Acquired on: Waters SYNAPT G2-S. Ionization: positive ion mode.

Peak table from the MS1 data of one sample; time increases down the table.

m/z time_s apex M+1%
824.104 298 4.9e2 -
312.049 298 4.7e2 -
484.060 298 3.3e2 -
629.064 298 3.0e2 -
114.038 298 2.6e2 -
413.172 298 2.3e2 -
357.146 298 2.2e2 -
856.110 298 2.2e2 -
227.083 300 5.1e2 -
346.050 300 4.7e2 -
493.137 300 4.5e2 -
99.055 300 4.4e2 -
57.033 300 3.5e2 -
323.081 300 3.3e2 -
433.547 300 3.2e2 -
591.118 300 3.1e2 -
184.098 300 2.9e2 -
495.097 300 2.6e2 -
870.088 300 2.2e2 -
846.621 301 3.5e2 -
727.032 301 2.4e2 -
869.110 302 5.3e2 29
865.602 302 5.3e2 -
450.019 302 4.2e2 -
876.593 302 2.6e2 -
862.595 304 5.6e2 123
873.585 304 3.6e2 54
450.526 304 5.6e2 51
237.067 304 4.7e2 -
404.574 304 4.4e2 -
443.038 304 3.6e2 -
898.192 304 2.3e2 -
489.992 305 4.6e2 -
770.110 305 3.5e2 -
727.044 305 3.4e2 -
855.121 305 5.2e2 -
876.081 305 4.3e2 62
363.075 305 4.2e2 -
421.099 305 3.1e2 -
749.021 305 2.5e2 -
857.621 305 2.5e2 -
449.597 305 4.0e2 -
750.109 305 3.8e2 -
533.043 305 3.7e2 -
422.545 305 3.1e2 -
299.142 305 3.0e2 -
885.089 305 2.9e2 -
450.016 305 2.4e2 -
873.093 306 4.5e2 -
866.101 306 3.8e2 58
262.127 306 2.6e2 -
510.009 306 5.5e2 -
887.080 306 2.7e2 -
750.117 306 2.7e2 -
433.540 308 3.0e2 -
451.023 308 2.7e2 -
183.113 308 2.4e2 -
443.043 309 4.2e2 89
876.094 309 3.1e2 -
461.515 309 2.9e2 -
441.080 309 5.1e2 -
134.065 309 3.0e2 -
415.124 309 2.6e2 -
906.068 310 2.7e2 -
318.154 311 5.0e2 -
457.061 311 2.9e2 -
906.053 311 3.0e2 -
137.063 311 2.7e2 -
441.086 311 2.6e2 -
457.053 311 2.4e2 -
461.517 312 4.2e2 -
865.603 312 2.8e2 -
509.011 313 2.3e2 -
769.130 313 2.2e2 -
140.002 314 5.1e2 -
442.535 314 5.0e2 -
150.113 314 2.9e2 -
906.052 314 3.1e2 -
405.569 314 4.4e2 45
214.954 314 2.5e2 -
183.111 314 2.6e2 -
453.534 314 2.4e2 -
256.967 316 4.7e2 -
866.158 316 4.0e2 -
452.556 316 2.4e2 -
769.130 316 2.3e2 -
150.113 316 3.0e2 -
434.086 316 2.6e2 -
385.564 316 4.8e2 -
826.159 316 3.1e2 -
414.084 316 2.3e2 -
884.079 317 2.2e2 -
826.149 317 4.3e2 -
510.682 317 2.2e2 -
128.954 318 2.7e2 -
433.586 318 4.4e2 -
424.064 318 2.5e2 -
866.158 318 2.4e2 -
187.145 318 2.5e2 -
239.149 318 4.5e2 -
442.549 319 2.5e2 -
592.061 319 2.2e2 -
768.129 321 5.2e2 -
413.578 321 5.8e2 -
432.049 321 3.1e2 69
822.141 322 2.7e2 -
317.150 322 5.6e2 -
418.574 322 5.0e2 42
383.555 322 3.4e2 -
429.033 322 2.9e2 -
150.113 322 2.5e2 -
766.103 323 3.0e2 -
239.149 323 2.6e2 -
419.582 323 2.4e2 -
124.026 324 5.8e2 -
227.081 324 2.2e2 -
423.567 324 4.3e2 -
397.117 324 2.7e2 -
836.141 324 2.3e2 -
261.131 324 4.0e2 -
461.514 324 2.7e2 -
424.066 325 2.3e2 -
375.557 325 2.2e2 -
437.552 325 2.6e2 -
413.578 326 5.8e2 -
822.132 326 4.7e2 -
432.051 326 3.4e2 -
836.153 326 3.4e2 -
128.954 326 2.2e2 -
429.040 326 4.3e2 -
261.128 327 5.2e2 29
198.161 327 3.0e2 -
403.572 327 2.6e2 -
450.527 327 3.4e2 -
419.102 328 2.7e2 -
411.571 328 2.4e2 -
375.559 328 2.3e2 -
150.113 328 3.5e2 -
846.132 328 3.3e2 -
822.139 328 2.5e2 -
592.062 328 3.1e2 -
418.576 330 4.2e2 -
261.131 330 4.4e2 -
410.024 330 2.8e2 -
836.151 330 2.2e2 -
397.120 330 2.2e2 -
341.095 331 2.5e2 -
442.538 331 3.0e2 -
403.573 331 2.3e2 -
317.156 332 4.2e2 -
261.128 332 5.1e2 -
215.087 332 3.4e2 -
171.149 332 2.6e2 -
825.143 334 3.6e2 -
510.688 334 2.4e2 -
111.092 335 2.8e2 -
511.184 335 2.2e2 -
768.121 335 4.4e2 -
261.131 336 4.4e2 -
227.085 336 2.4e2 -
418.576 336 2.7e2 -
139.123 336 2.7e2 -
836.151 336 2.2e2 -
508.003 337 3.9e2 -
149.024 337 3.0e2 -
820.027 337 4.1e2 60
197.129 337 2.6e2 -
183.113 338 4.0e2 -
385.068 338 3.3e2 -
150.114 338 3.2e2 -
485.065 338 3.5e2 -
158.013 338 2.2e2 -
227.082 338 2.6e2 -
214.954 338 2.4e2 -
420.086 339 2.3e2 -
415.134 341 3.9e2 -
689.092 341 2.5e2 -
470.548 342 5.4e2 -
205.100 342 3.4e2 -
154.123 342 2.4e2 -
481.544 342 5.1e2 -
216.088 342 5.0e2 -
910.134 342 3.8e2 71
685.091 342 3.2e2 -
586.013 342 3.0e2 -
410.025 342 2.8e2 -
452.586 342 2.5e2 -
648.086 343 5.1e2 -
457.062 343 4.4e2 34
940.104 343 3.6e2 -
506.043 343 2.8e2 -
437.111 343 2.4e2 -
478.537 343 5.4e2 34
825.149 343 3.0e2 -
486.067 343 2.9e2 -
125.027 343 2.4e2 -
510.691 343 2.4e2 -
904.156 343 2.2e2 -
493.141 343 3.1e2 -
838.165 343 3.0e2 -
489.527 343 5.6e2 -
918.125 343 5.2e2 -
591.116 343 4.3e2 -
768.110 343 3.1e2 -
747.124 343 2.9e2 -
586.006 343 2.6e2 -
463.074 343 2.4e2 -
159.059 343 5.6e2 -
492.535 343 2.4e2 -
419.584 344 5.7e2 -
768.122 344 5.2e2 -
452.082 344 4.5e2 -
940.095 344 4.2e2 -
510.685 344 3.4e2 -
746.119 344 3.1e2 -
899.649 344 2.7e2 -
478.531 344 2.3e2 -
452.575 344 2.6e2 -
149.023 344 2.6e2 -
452.074 344 2.8e2 -
962.083 344 2.6e2 -
460.562 345 3.7e2 -
403.572 345 2.3e2 -
283.175 345 3.2e2 -
397.114 345 3.2e2 -
688.159 348 3.6e2 -
391.567 348 2.5e2 -
339.230 348 3.9e2 -
766.170 348 2.7e2 47
240.986 348 2.2e2 -
339.226 348 4.2e2 -
305.156 348 3.4e2 -
170.129 348 2.3e2 -
205.099 349 2.2e2 -
688.151 349 3.6e2 -
766.158 349 3.6e2 -
183.113 350 3.8e2 -
159.058 350 4.9e2 -
882.163 350 3.2e2 -
745.191 350 4.3e2 -
460.568 350 3.5e2 -
301.118 351 3.2e2 -
511.185 351 3.6e2 -
214.956 351 3.3e2 -
442.096 351 2.5e2 -
339.230 352 4.4e2 -
462.570 352 3.2e2 -
197.128 352 2.4e2 -
824.159 352 2.3e2 -
745.123 352 3.5e2 -
485.060 352 3.6e2 -
158.014 352 2.8e2 -
261.125 352 2.7e2 -
565.027 352 2.3e2 -
172.944 352 2.2e2 -
902.160 352 2.5e2 -
413.578 352 2.4e2 -
99.979 352 2.2e2 -
452.082 353 2.6e2 -
183.112 353 4.2e2 -
470.557 353 4.2e2 -
139.124 353 2.9e2 -
150.114 353 4.0e2 -
227.083 353 2.3e2 -
341.091 353 2.2e2 -
460.066 353 5.1e2 -
111.092 354 3.1e2 -
256.961 354 2.9e2 -
882.185 354 2.5e2 -
214.953 355 2.3e2 -
256.963 356 5.2e2 -
880.185 357 3.0e2 -
283.176 357 2.4e2 -
510.685 358 3.2e2 -
824.147 360 2.5e2 -
484.065 361 3.5e2 -
453.082 361 2.6e2 -
256.963 361 5.0e2 -
412.572 361 4.6e2 -
441.093 361 4.2e2 -
768.129 361 2.9e2 -
150.115 362 2.7e2 -
283.174 362 2.2e2 -
136.062 362 4.6e2 -
511.184 362 2.9e2 -
125.026 362 2.5e2 -
413.078 362 2.6e2 -
261.128 362 2.5e2 -
428.037 363 4.1e2 -
453.076 363 3.2e2 -
171.149 363 3.0e2 -
384.569 363 3.5e2 -
318.155 363 3.9e2 -
111.092 363 3.0e2 -
194.119 364 4.1e2 -
417.132 364 2.9e2 -
510.690 364 3.6e2 -
128.954 364 3.1e2 -
283.177 365 2.4e2 -
172.944 365 2.4e2 -
170.128 365 2.3e2 -
437.116 365 3.4e2 -
327.198 365 3.0e2 -
318.158 366 3.7e2 -
210.113 366 2.6e2 -
428.038 367 4.9e2 -
416.133 367 3.4e2 -
124.026 367 5.3e2 -
880.173 367 2.8e2 -
349.182 368 2.2e2 37
128.954 368 2.7e2 -
511.194 368 2.2e2 -
768.113 368 2.2e2 -
412.575 368 2.7e2 -
441.089 368 2.7e2 -
194.119 368 5.5e2 -
768.132 368 2.3e2 -
327.200 369 4.2e2 -
327.204 370 3.2e2 -
428.036 371 3.6e2 -
768.129 371 3.6e2 -
510.682 371 3.6e2 -
768.118 371 3.9e2 -
880.182 373 2.5e2 -
140.003 373 5.5e2 -
136.062 373 5.0e2 -
415.127 373 4.1e2 -
510.686 374 3.9e2 -
317.151 374 3.9e2 -
428.038 374 3.6e2 -
415.134 375 4.8e2 -
171.148 375 2.3e2 -
428.032 375 3.4e2 -
240.986 375 2.2e2 -
1020.364 375 2.2e2 -
412.576 375 3.9e2 -
102.969 376 2.4e2 -
128.954 376 3.0e2 -
150.111 377 3.9e2 -
133.087 377 2.2e2 -
428.038 377 4.3e2 -
82.998 377 4.1e2 -
428.032 378 4.5e2 -
312.226 378 4.5e2 -
139.123 378 3.0e2 -
768.126 378 2.7e2 -
287.081 378 2.3e2 -
354.239 379 3.8e2 -
150.112 379 3.7e2 -
412.576 380 2.5e2 -
271.204 380 2.6e2 -
327.200 380 2.6e2 -
82.998 381 3.6e2 -
510.688 381 3.8e2 -
312.228 381 3.1e2 -
126.023 382 3.5e2 -
271.202 383 4.1e2 -
179.118 383 2.3e2 -
440.588 387 5.1e2 37
111.092 387 2.8e2 -
384.566 387 3.4e2 -
393.209 387 2.2e2 -
312.226 387 2.2e2 -
371.227 387 4.7e2 -
214.955 387 2.4e2 -
183.113 388 2.7e2 -
317.152 388 2.4e2 -
768.120 388 2.8e2 -
388.254 388 3.5e2 -
261.127 388 2.2e2 -
412.578 388 3.7e2 -
192.161 389 2.2e2 -
179.117 390 2.8e2 -
170.129 390 2.8e2 -
312.229 390 3.1e2 -
256.965 391 5.7e2 -
136.063 391 4.1e2 -
768.128 391 2.7e2 -
214.955 391 3.0e2 -
510.692 391 2.7e2 -
183.113 392 3.4e2 -
510.686 392 2.9e2 -
824.149 392 2.5e2 -
171.150 393 2.6e2 -
611.138 393 2.2e2 -
280.093 394 3.7e2 -
150.113 394 3.8e2 -
768.125 394 2.4e2 -
371.231 395 2.4e2 -
428.037 396 5.0e2 -
171.149 396 2.7e2 -
149.024 396 2.3e2 -
768.117 397 3.3e2 -
82.998 397 4.6e2 -
183.112 400 2.5e2 -
128.953 400 3.4e2 -
768.123 400 2.8e2 -
256.968 401 4.5e2 -
432.280 401 5.6e2 -
150.113 401 5.2e2 -
